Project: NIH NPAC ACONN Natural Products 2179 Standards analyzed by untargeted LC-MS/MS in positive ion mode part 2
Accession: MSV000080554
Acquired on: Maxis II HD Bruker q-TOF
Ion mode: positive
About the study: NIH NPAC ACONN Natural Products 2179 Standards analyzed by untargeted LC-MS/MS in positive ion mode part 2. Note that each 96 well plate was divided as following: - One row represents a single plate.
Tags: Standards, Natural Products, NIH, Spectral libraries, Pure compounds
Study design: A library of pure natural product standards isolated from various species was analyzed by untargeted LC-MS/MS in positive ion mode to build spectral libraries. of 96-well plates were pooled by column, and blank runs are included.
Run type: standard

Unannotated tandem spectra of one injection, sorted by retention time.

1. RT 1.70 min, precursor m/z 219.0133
- Abundant, above 33% of base peak: 159.0087 / 143.9836
- Less abundant, 8-33%: 143.9336 / 140.9954 / 219.0146 / 158.9520 / 157.0104
- Low abundance, below 8%: 201.0077 / 97.0062 / 141.9895 / 125.9706 / 142.9990 / 161.9998 / 140.0154 / 158.9088 / 119.0855 / 80.9923 / 134.9543

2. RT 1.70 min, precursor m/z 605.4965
- Abundant, above 33% of base peak: 170.9585 / 545.4854 / 152.9480
- Less abundant, 8-33%: 188.9686 / 247.9375 / 155.9339 / 575.4904 / 546.0007 / 566.4924 / 173.9449 / 576.4866 / 536.4818 / 154.9525 / 144.9868 / 168.9615
- Low abundance, below 8%: 565.9674 / 171.9570 / 250.9167

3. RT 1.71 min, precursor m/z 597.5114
- Abundant, above 33% of base peak: 528.4936 / 519.4891 / 395.4856 / 451.5052
- Less abundant, 8-33%: 154.9834 / 537.5010 / 545.9632 / 498.4979 / 172.9948 / 565.9775 / 433.9489 / 136.9756 / 529.9969 / 538.0129 / 166.0267 / 247.8840 / 95.0143 / 490.5034

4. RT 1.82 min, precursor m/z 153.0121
- Abundant, above 33% of base peak: 97.0072
- Less abundant, 8-33%: 140.9801 / 123.0103 / 141.0171 / 78.9971 / 101.0139 / 79.0208 / 139.0020 / 110.0196 / 108.9913 / 109.0120 / 122.9687
- Low abundance, below 8%: 104.9941 / 92.0042 / 90.9795 / 141.9885 / 137.0832 / 118.0135

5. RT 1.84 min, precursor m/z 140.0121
- Abundant, above 33% of base peak: 99.0044 / 97.0096 / 80.9916 / 131.9956
- Less abundant, 8-33%: 124.9658 / 96.9941 / 97.9924 / 118.9953 / 112.0025 / 80.0513 / 125.9822 / 108.9478 / 124.9929 / 113.9931 / 87.9533 / 106.9886 / 122.9533 / 115.0046

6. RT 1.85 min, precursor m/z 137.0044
- Abundant, above 33% of base peak: 95.0100 / 95.9985 / 86.9910 / 104.0139
- Less abundant, 8-33%: 97.0044 / 116.0057 / 77.9863 / 125.0122 / 87.9270 / 86.0026 / 79.0189 / 87.9991
- Low abundance, below 8%: 99.0061 / 102.9539 / 116.9963 / 119.0732 / 91.0597 / 101.9942

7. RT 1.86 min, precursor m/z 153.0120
- Abundant, above 33% of base peak: 97.0082 / 78.9960
- Less abundant, 8-33%: 141.0170 / 110.0188 / 123.0077 / 108.9894 / 140.9812 / 142.9953 / 79.0216 / 104.9947 / 115.0217 / 90.9494 / 90.9783
- Low abundance, below 8%: 87.9067 / 109.0125 / 101.0177 / 118.0189 / 120.9888

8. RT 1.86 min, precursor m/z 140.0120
- Abundant, above 33% of base peak: 78.9945 / 99.0030 / 97.0058 / 124.9675 / 110.0129
- Less abundant, 8-33%: 120.9872 / 125.9714 / 108.9859 / 101.9891 / 134.9784 / 95.9964 / 107.0883 / 112.9479
- Low abundance, below 8%: 122.9884 / 125.9483 / 105.9661 / 122.9510 / 127.9536

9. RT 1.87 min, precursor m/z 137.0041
- Abundant, above 33% of base peak: 95.0098 / 86.9933 / 104.0164 / 95.9970 / 116.0053
- Less abundant, 8-33%: 86.0013 / 108.0132 / 76.9977 / 77.9879 / 78.0657
- Low abundance, below 8%: 72.9848 / 120.0035 / 107.0106 / 132.0196 / 106.9818 / 87.9909 / 96.9969 / 85.9071

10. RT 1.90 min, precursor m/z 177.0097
- Abundant, above 33% of base peak: 95.0097 / 104.0149 / 96.0069
- Less abundant, 8-33%: 86.0033 / 116.0050 / 117.0052 / 108.9967 / 86.9932 / 117.9991 / 87.9987 / 125.0122
- Low abundance, below 8%: 147.0079 / 105.0128 / 97.0025 / 91.0540 / 146.0082 / 107.0034 / 76.9970

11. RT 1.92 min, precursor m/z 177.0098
- Abundant, above 33% of base peak: 95.0090 / 104.0141
- Less abundant, 8-33%: 96.0061 / 86.0021 / 86.9930 / 125.0122 / 117.0042 / 116.0068 / 146.0080 / 147.0072 / 105.0125
- Low abundance, below 8%: 108.9946 / 87.9966 / 97.0044 / 76.9943 / 77.9913 / 126.0085 / 91.0542

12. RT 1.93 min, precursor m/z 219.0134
- Abundant, above 33% of base peak: 159.0082 / 143.9862
- Less abundant, 8-33%: 158.9561 / 122.9865 / 140.9976
- Low abundance, below 8%: 161.0081 / 152.9666 / 145.9741 / 219.0116 / 142.9743 / 128.9938 / 201.0005 / 157.0111 / 92.9748 / 153.9220 / 89.9948 / 118.9262 / 143.9263

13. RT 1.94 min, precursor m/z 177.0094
- Abundant, above 33% of base peak: 95.0094 / 104.0143
- Less abundant, 8-33%: 96.0069 / 86.0025 / 116.0055 / 86.9949 / 118.0000 / 117.0039 / 105.0126 / 97.0048
- Low abundance, below 8%: 76.9969 / 125.0103 / 77.9898 / 147.0064 / 108.9931 / 91.0551 / 126.0080 / 102.9544

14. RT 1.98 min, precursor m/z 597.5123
- Abundant, above 33% of base peak: 528.5015
- Less abundant, 8-33%: 537.5040 / 528.4611 / 519.4904 / 172.9972 / 529.5031 / 507.4978 / 454.9568 / 498.4937 / 95.0102 / 565.9636 / 528.9957 / 256.9669 / 341.9366 / 136.9798 / 545.9273
- Low abundance, below 8%: 339.7137 / 435.1271

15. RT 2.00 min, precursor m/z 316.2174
- Abundant, above 33% of base peak: 102.0913 / 316.2145 / 84.0805
- Less abundant, 8-33%: 128.1054 / 152.9659 / 123.1195 / 81.0629 / 178.9637 / 214.9845 / 289.0019 / 115.0358 / 142.1262 / 255.1632 / 150.9863 / 141.0206 / 214.9656 / 167.0202 / 185.0083

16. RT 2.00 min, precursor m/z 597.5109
- Abundant, above 33% of base peak: 528.4985
- Less abundant, 8-33%: 519.4927 / 216.1313 / 565.9662 / 529.5070 / 184.1838 / 154.9876 / 529.0057 / 451.4889 / 498.4987 / 136.9756 / 95.0089 / 442.4897 / 451.9861
- Low abundance, below 8%: 507.4986 / 451.7043 / 321.9243 / 145.0538

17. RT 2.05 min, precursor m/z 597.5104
- Abundant, above 33% of base peak: 528.4997
- Less abundant, 8-33%: 519.4940 / 537.5045 / 154.9844 / 507.4939 / 528.9949 / 321.9350 / 529.5141 / 566.9606
- Low abundance, below 8%: 395.4858 / 430.3908 / 247.9358 / 498.4883 / 529.2352 / 342.9229 / 170.9630 / 539.9974 / 576.9410

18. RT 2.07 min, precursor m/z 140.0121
- Abundant, above 33% of base peak: 97.0074 / 99.0036 / 78.9969
- Less abundant, 8-33%: 124.9659 / 125.0020 / 80.9906 / 122.9920 / 101.9938 / 109.9773 / 88.9799 / 76.9987
- Low abundance, below 8%: 92.9902 / 95.9830 / 79.0243 / 105.9613 / 127.9561 / 102.9909 / 111.0020

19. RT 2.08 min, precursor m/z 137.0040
- Abundant, above 33% of base peak: 95.0093 / 86.9923 / 104.0149 / 95.9992
- Less abundant, 8-33%: 77.9854 / 86.0028 / 116.0060 / 125.0107 / 87.9989
- Low abundance, below 8%: 86.0606 / 93.8594 / 97.0005 / 102.9589 / 74.9318 / 119.9237 / 118.9924 / 109.9898 / 120.9543

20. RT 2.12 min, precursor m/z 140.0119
- Abundant, above 33% of base peak: 97.0068 / 99.0034 / 78.9959 / 124.9647
- Less abundant, 8-33%: 125.9579 / 117.0150 / 125.9686 / 88.9901 / 98.0017 / 110.0092 / 80.9928 / 90.9772 / 125.0028 / 122.9680 / 106.9701
- Low abundance, below 8%: 79.0221 / 101.9975 / 127.9885

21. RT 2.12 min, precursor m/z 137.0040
- Abundant, above 33% of base peak: 95.0099 / 95.9986 / 86.9927 / 104.0148
- Less abundant, 8-33%: 86.0029 / 77.9864
- Low abundance, below 8%: 116.0064 / 97.0056 / 76.9974 / 89.9937 / 107.0005 / 115.9365 / 125.0119 / 99.0067 / 87.9927 / 80.9351 / 87.9293

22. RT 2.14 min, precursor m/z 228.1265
- Abundant, above 33% of base peak: 84.0446 / 168.1037 / 114.0555 / 142.0508 / 196.0953 / 94.0660 / 168.0631 / 170.0834 / 150.0935 / 122.0981
- Less abundant, 8-33%: 182.1221 / 91.0526 / 122.0671 / 159.0439 / 138.9503 / 93.0590 / 105.0425 / 92.9875

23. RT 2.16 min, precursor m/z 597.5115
- Abundant, above 33% of base peak: 528.4998 / 537.5058
- Less abundant, 8-33%: 519.4955 / 154.9850 / 507.5008 / 566.9516 / 170.9576 / 545.9618 / 247.9370 / 303.0502 / 404.4923 / 529.0005 / 253.9860 / 546.0225 / 248.9174 / 442.4857 / 186.9850 / 254.9772

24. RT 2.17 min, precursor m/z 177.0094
- Abundant, above 33% of base peak: 95.0095 / 104.0150 / 96.0070
- Less abundant, 8-33%: 86.0032 / 116.0067 / 117.0038 / 105.0126 / 86.9948 / 76.9974 / 126.0086 / 147.0071 / 118.0007 / 125.0118 / 97.0038 / 87.9965
- Low abundance, below 8%: 108.9950 / 77.9879 / 98.0005

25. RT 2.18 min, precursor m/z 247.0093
- Abundant, above 33% of base peak: 159.0076 / 186.9284 / 171.9045 / 187.0032 / 143.0131 / 143.9834
- Less abundant, 8-33%: 153.8933 / 168.9193 / 168.9925 / 140.9949 / 189.9157 / 90.9043 / 125.0036 / 204.9402
- Low abundance, below 8%: 187.9301 / 108.9162 / 171.9780 / 97.0075

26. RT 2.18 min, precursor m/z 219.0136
- Abundant, above 33% of base peak: 159.0079 / 143.9845 / 140.9961
- Less abundant, 8-33%: 158.9538 / 219.0109 / 143.9305 / 163.9929 / 99.0042 / 145.9819 / 125.9724 / 122.8580 / 88.9965
- Low abundance, below 8%: 129.0694 / 152.9702 / 168.9606 / 143.9610 / 163.9543 / 158.0876

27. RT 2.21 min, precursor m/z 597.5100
- Abundant, above 33% of base peak: 528.4990 / 519.4943 / 529.4984 / 154.9930
- Less abundant, 8-33%: 172.9957 / 545.9457 / 451.4946 / 528.9979 / 278.9030 / 152.9462 / 433.9409 / 195.0229 / 95.0121 / 441.1789 / 507.5077 / 136.9805 / 565.9667 / 369.1020

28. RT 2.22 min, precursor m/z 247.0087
- Abundant, above 33% of base peak: 159.0075 / 186.9274 / 187.0013 / 171.9046 / 143.0119 / 143.9848 / 168.9187 / 125.0016 / 153.8941
- Less abundant, 8-33%: 168.9924 / 140.9969 / 127.9906 / 90.9043 / 189.9144 / 108.9151 / 204.9362 / 126.9248
- Low abundance, below 8%: 144.9919

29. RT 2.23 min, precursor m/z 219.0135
- Abundant, above 33% of base peak: 159.0085
- Less abundant, 8-33%: 158.9535 / 143.9850 / 140.9999 / 99.0028
- Low abundance, below 8%: 178.0378 / 145.9804 / 201.0094 / 117.0168 / 79.9912 / 139.0000 / 164.9681 / 158.0742 / 93.0690 / 134.9567 / 105.0738 / 98.0069 / 122.9912

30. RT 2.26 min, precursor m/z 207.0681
- Abundant, above 33% of base peak: 192.0434 / 207.0676 / 164.0458
- Less abundant, 8-33%: 136.0533 / 163.0410 / 124.0164 / 193.0421
- Low abundance, below 8%: 96.0170 / 152.0119 / 196.9489 / 150.9528 / 134.9569 / 123.9922 / 185.9680 / 168.9623 / 151.0279 / 181.9989 / 86.0678
